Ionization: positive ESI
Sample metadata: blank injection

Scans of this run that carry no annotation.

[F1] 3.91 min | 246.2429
133.0337,60  149.0034,68  163.0241,70  164.9972,57  165.1682,57  167.1224,62  178.1042,57  189.0240,68  211.0287,44  215.0154,76  217.0047,102  246.2442,1000

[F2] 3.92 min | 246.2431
88.0761,180  99.0423,54  135.0282,52  138.0009,50  159.0194,74  162.0135,67  174.9439,50  185.0386,54  191.0208,65  223.0278,52  227.0471,69  228.2396,130  233.0312,52  246.2459,1000

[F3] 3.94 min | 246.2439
84.9600,92  106.0884,89  145.0555,68  173.0142,103  173.1512,68  182.9711,79  183.0959,72  203.0647,158  205.0035,116  215.1087,147  221.0076,86  222.9659,75  227.1872,72  246.2439,1000

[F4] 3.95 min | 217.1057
81.0707,82  118.9995,70  137.0985,91  158.0321,116  159.1579,91  165.0063,213  181.0898,119  183.0286,82  185.0757,70  191.0303,85  203.0604,104  204.0649,88  205.0389,70  217.1036,1000

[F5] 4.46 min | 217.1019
121.0665,562  151.9359,719  152.1512,562  157.0716,531  163.9787,1000  165.0043,875  176.0210,750  177.0582,688  183.0102,719  183.0253,938  192.9804,781  198.0077,719  206.1100,813

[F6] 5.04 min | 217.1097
128.9855,919  157.0330,703  163.0785,514  166.0094,541  169.0612,1000  183.0208,594  193.9906,459  198.1538,919  205.0681,622  209.0329,676  211.0095,594

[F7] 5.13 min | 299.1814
169.0274,79  195.0191,67  201.0043,96  202.0746,102  223.1193,64  233.0278,61  233.0740,61  239.0480,70  250.0020,88  253.0257,76  261.1143,120  265.0912,82  269.0791,64  299.1828,1000

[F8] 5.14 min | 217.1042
84.9605,86  123.1180,114  138.9972,152  149.0137,73  151.0192,107  151.9358,76  154.0152,100  175.0043,80  176.0064,86  181.0114,135  206.0211,131  207.0611,118  207.0966,125  217.1041,1000

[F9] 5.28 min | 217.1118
85.0273,337  100.0237,325  152.0453,400  158.0480,262  171.0982,287  174.9857,350  175.1404,325  176.0305,350  192.0101,362  193.0033,1000  194.0052,250  195.0061,400  209.0327,237  215.1387,237

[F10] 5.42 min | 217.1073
111.1128,61  128.9893,67  135.0864,90  144.0846,67  155.1033,78  158.0009,76  169.0811,64  184.0180,108  193.0011,131  195.0191,64  195.9840,70  198.0981,61  211.0186,64  217.1052,1000

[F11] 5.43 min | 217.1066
115.0211,74  133.0289,86  136.9307,86  158.9961,77  163.0508,74  171.0343,77  174.9946,61  176.0179,83  177.0074,68  181.0180,74  205.0169,114  217.1048,1000

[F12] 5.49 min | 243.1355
145.0478,47  151.1133,70  171.0000,57  173.0130,52  194.9163,68  204.0134,73  206.0426,70  207.0155,50  216.0173,68  233.0389,65  237.0274,62  243.1353,1000

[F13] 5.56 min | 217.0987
108.0570,833  134.8846,571  135.0370,762  136.0460,762  164.0862,905  169.9937,690  171.0437,1000  174.9525,833  176.0696,762  178.0853,857  180.0519,881  194.0826,857  206.0392,762  206.1085,928

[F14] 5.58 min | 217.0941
145.0701,667  147.1014,1000  150.9901,564  151.0220,436  167.0269,487  173.0117,513  177.9768,410  186.0141,769  195.0142,718  195.9826,513  199.0288,641  211.0800,769  212.0249,462

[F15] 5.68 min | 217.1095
100.0386,568  140.0285,796  143.0036,500  146.9954,864  152.0208,591  160.9911,591  174.9494,545  177.8846,477  179.0129,1000  185.0215,659  200.1356,500  211.0066,409

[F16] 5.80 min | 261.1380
80.9500,413  83.0301,478  86.0601,1000  130.9855,413  150.9614,413  167.0259,413  177.0091,369  181.0844,478  204.0328,456  216.9657,478  220.9906,456  228.1138,652  237.0024,630

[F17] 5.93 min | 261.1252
84.0810,95  138.9916,82  164.9364,92  181.0443,75  209.0334,68  219.9549,119  223.0428,78  237.0264,68  247.9623,68  249.0039,92  261.1291,1000

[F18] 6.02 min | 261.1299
85.9964,60  105.0623,79  191.9950,108  199.9612,92  204.1815,57  214.0006,70  221.1461,98  236.0535,92  238.9984,63  261.1306,1000

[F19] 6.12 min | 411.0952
113.9609,65  159.0023,58  195.9382,63  245.0494,89  249.9171,79  257.0486,73  262.9887,73  288.9992,60  335.0103,73  348.0772,86  349.1747,71  400.2138,86  402.2927,115  411.0937,1000

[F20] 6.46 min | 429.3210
82.9456,82  125.0238,72  171.0202,89  278.9561,72  310.9417,102  331.2057,86  331.2573,82  331.9462,122  355.2119,76  393.1436,122  409.0671,79  409.2944,115  412.2921,69  429.3186,1000

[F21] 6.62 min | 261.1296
153.1286,56  198.9258,61  213.9601,96  217.0613,73  222.9415,56  243.1814,105  261.1291,1000

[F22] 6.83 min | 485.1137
164.9457,54  226.0373,54  237.0462,57  264.9265,57  288.0300,85  288.1554,62  300.1739,72  310.3048,85  328.0665,64  360.9780,72  373.1080,69  393.9907,82  453.1410,57  485.1086,1000

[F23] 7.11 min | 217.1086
145.9866,74  197.0818,52  217.1051,1000

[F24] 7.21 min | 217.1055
127.9719,39  133.9292,41  194.9517,29  217.1046,1000

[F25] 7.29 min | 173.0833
90.9041,408  92.9504,408  102.0592,347  118.0655,490  149.9395,1000  162.0462,511

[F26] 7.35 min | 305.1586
113.0531,63  175.1145,48  189.0976,51  303.1571,66  305.1584,1000

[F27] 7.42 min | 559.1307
205.0012,41  223.0648,64  225.0355,52  297.0691,84  299.0823,64  357.0692,60  373.0977,60  410.2260,52  456.1366,59  494.9278,48  497.2502,57  523.3006,40  544.3500,48  559.1347,1000

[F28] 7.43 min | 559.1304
150.0510,21  215.0303,24  223.0724,45  224.0636,21  225.0781,41  299.0800,43  357.0739,29  371.0270,23  372.1103,33  373.1000,135  374.0968,27  519.3191,35  557.2552,27  559.1334,1000

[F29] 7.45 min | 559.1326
167.0540,45  226.0477,28  281.1353,31  299.0582,60  301.0757,23  342.4094,43  357.0667,59  371.1006,28  373.0928,65  380.9302,24  396.9530,25  428.1905,25  520.1161,24  559.1349,1000

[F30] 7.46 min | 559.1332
99.9879,37  208.0359,54  223.0605,41  225.0725,61  264.8889,49  274.1819,37  279.2876,52  282.2849,35  321.3206,38  357.0740,72  370.7113,44  373.1104,94  374.0941,62  559.1301,1000

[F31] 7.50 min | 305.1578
141.0587,625  151.0834,333  175.0131,500  177.1101,521  265.9816,542  279.0466,604  279.1037,354  303.1216,1000

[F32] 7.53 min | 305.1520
169.0684,541  188.0140,784  245.1624,541  247.0326,1000  303.1418,514  303.1832,703

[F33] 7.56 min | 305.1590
80.9862,93  141.0932,51  295.1813,87  303.1472,147  305.1561,1000

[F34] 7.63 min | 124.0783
123.0755,81  123.0922,107  124.0873,1000

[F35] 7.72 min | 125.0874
107.0615,633  116.9713,1000

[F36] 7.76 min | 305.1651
177.0477,767  178.9844,1000  189.0321,600  207.0009,833  225.0545,533  301.9841,600

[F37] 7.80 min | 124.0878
83.0590,46  97.0770,37  124.0877,1000

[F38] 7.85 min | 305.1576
155.0014,50  167.9994,145  196.9968,56  245.9523,42  262.1485,46  276.8831,44  303.1197,36  305.1581,1000

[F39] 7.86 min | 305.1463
124.0835,607  131.0839,1000  184.8846,786  219.0638,679

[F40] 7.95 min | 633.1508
108.0835,49  224.0656,46  225.0635,49  227.9180,39  244.1756,39  299.0622,60  300.0653,35  301.1626,37  357.0747,37  373.0979,109  440.9555,36  447.1264,51  631.3658,130  633.1499,1000

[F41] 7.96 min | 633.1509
223.0716,31  224.0660,70  225.0409,32  230.1468,30  300.0689,50  301.0709,35  372.1105,71  373.1018,125  445.1244,39  448.1174,44  524.8307,30  631.3548,158  631.4210,101  633.1479,1000

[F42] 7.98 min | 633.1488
169.0295,34  223.0659,52  224.0648,46  225.0585,32  285.0215,42  285.2148,33  300.0531,41  357.0721,58  373.0988,145  375.0978,44  447.2995,48  542.4084,34  631.3563,153  633.1478,1000

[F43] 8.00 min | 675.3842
99.0816,85  153.0563,95  155.0038,105  166.9572,95  197.1477,82  204.0579,82  217.1058,91  327.2493,105  349.7658,85  366.2744,124  539.3364,114  577.4035,91  672.4120,177  675.3880,1000

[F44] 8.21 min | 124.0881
84.0818,57  124.0863,1000

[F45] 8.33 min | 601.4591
99.0801,44  119.0825,34  233.1645,48  265.9588,72  322.9382,63  432.6752,40  467.2332,36  508.9649,50  529.6986,30  581.4459,38  587.4985,34  601.4616,1000

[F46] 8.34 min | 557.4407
97.0983,113  101.0700,141  180.8823,82  223.0876,93  225.1099,76  284.2947,89  292.9027,79  315.2295,76  383.1065,79  401.1798,93  431.2071,76  554.3962,72  555.4178,72  557.4414,1000

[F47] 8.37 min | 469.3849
137.0605,96  256.8749,63  285.0038,72  299.1426,81  299.2568,66  352.7008,84  371.2516,63  403.7823,105  427.1168,69  452.4110,66  453.1907,96  466.5364,63  467.3285,114  469.3871,1000

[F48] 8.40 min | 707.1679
201.0348,68  226.0451,74  266.8434,55  284.9944,90  285.9999,62  329.7220,62  356.0696,72  361.0181,60  371.1034,142  373.1046,62  431.0930,92  559.7607,74  703.4831,96  707.1680,1000

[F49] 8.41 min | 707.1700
224.0668,76  225.0746,37  276.0544,39  300.0588,50  357.0692,37  367.7920,37  371.1050,44  372.1088,40  373.0972,82  431.0945,57  496.3463,37  553.7847,37  617.4874,39  707.1675,1000

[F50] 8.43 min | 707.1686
108.0889,53  149.0441,47  192.0664,38  215.1456,37  223.0595,41  273.7932,36  331.7032,38  357.0704,50  372.1129,42  373.0993,56  375.0945,37  430.0862,58  704.2092,45  707.1686,1000

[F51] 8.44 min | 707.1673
82.0343,34  87.0453,33  108.0864,53  175.1295,43  186.1257,34  225.0501,72  299.0677,34  371.0942,49  373.0917,71  433.0904,38  447.1097,45  555.3599,57  703.8248,39  707.1672,1000

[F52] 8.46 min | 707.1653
81.0682,84  101.0599,97  108.0840,87  109.1051,79  116.0899,99  301.0519,82  352.8074,74  371.1032,146  374.1028,111  440.7740,87  496.4442,87  585.3948,121  703.5839,77  707.1702,1000

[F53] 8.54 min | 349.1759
123.1195,532  139.0683,447  192.9982,383  207.0902,383  235.1325,873  279.0747,553  284.9648,468  289.2094,426  347.1358,404  347.2226,1000

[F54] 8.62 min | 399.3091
190.8988,90  203.0443,41  253.1232,83  267.0092,67  320.1634,65  338.1499,47  338.3386,47  339.1081,70  361.1983,57  397.2073,44  397.2932,116  397.3447,59  399.3083,1000

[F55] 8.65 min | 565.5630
250.9341,78  282.2780,200  283.2773,212  299.3032,104  310.2793,165  310.3127,617  327.3373,130  330.8379,81  354.9552,87  394.9786,99  400.6883,116  562.5135,128  563.2752,104  565.5667,1000

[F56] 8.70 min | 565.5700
229.0329,58  281.2975,245  282.2808,554  283.2842,267  299.3027,183  300.2976,72  309.3314,145  310.3109,640  311.3079,90  327.3393,85  398.1133,64  529.5162,55  563.3826,115  565.5703,1000

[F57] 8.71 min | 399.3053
95.0491,65  154.0857,71  157.0207,65  205.0880,88  209.1147,100  236.9790,85  267.0128,91  271.0727,53  273.1534,106  339.1836,53  351.8320,56  353.1448,56  397.3049,50  399.3072,1000

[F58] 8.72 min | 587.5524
80.9487,82  114.1352,76  239.0880,76  250.9347,70  281.2952,63  310.3080,98  355.1382,73  409.9505,63  449.8087,63  558.0192,66  585.3234,123  585.3937,108  585.4451,70  587.5449,1000

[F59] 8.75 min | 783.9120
157.1117,750  203.0554,673  233.1527,557  233.1826,1000  273.2008,538  279.1951,615  284.8024,557  284.8350,654  305.8687,615  330.2338,711  402.2655,538  514.8408,557  606.3992,750  783.9236,711

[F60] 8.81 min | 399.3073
107.0319,87  120.9652,68  191.9058,71  203.0339,65  233.0996,68  247.9333,71  253.1043,94  284.8195,78  285.8298,68  302.2000,110  312.0231,65  319.1147,68  378.0071,71  399.3067,1000
